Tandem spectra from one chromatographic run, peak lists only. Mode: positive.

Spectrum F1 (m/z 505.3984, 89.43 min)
strong (>30%): 487.3786 445.3366
medium (5-30%): 488.3964 447.3017 496.7913 423.1866 460.9883 431.3630 459.3235 420.1662

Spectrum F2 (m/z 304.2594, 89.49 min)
strong (>30%): 286.2686 287.1955 258.2305 262.1156
medium (5-30%): 302.0571 244.0732 246.0430 227.1290 162.1521 217.0542

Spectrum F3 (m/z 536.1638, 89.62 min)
strong (>30%): 299.0611 281.0505 415.0356 149.0446
medium (5-30%): 476.8690 359.0279 344.9756 167.0552 221.0837 417.8561

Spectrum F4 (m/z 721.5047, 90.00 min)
strong (>30%): 703.7417 661.4868 623.6462 704.6549 647.4421 633.6647 533.3242 677.4174
medium (5-30%): 595.3580 606.7586

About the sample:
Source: Mus musculus
Acquired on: LTQ Orbitrap Velos
Method: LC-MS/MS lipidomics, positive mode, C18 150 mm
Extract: MPLEx chloroform/methanol, lipid phase
Material: brain cortex
Treatment: wild-type West Nile virus
Time: 2 days
Strain: C57BL/6J
Study: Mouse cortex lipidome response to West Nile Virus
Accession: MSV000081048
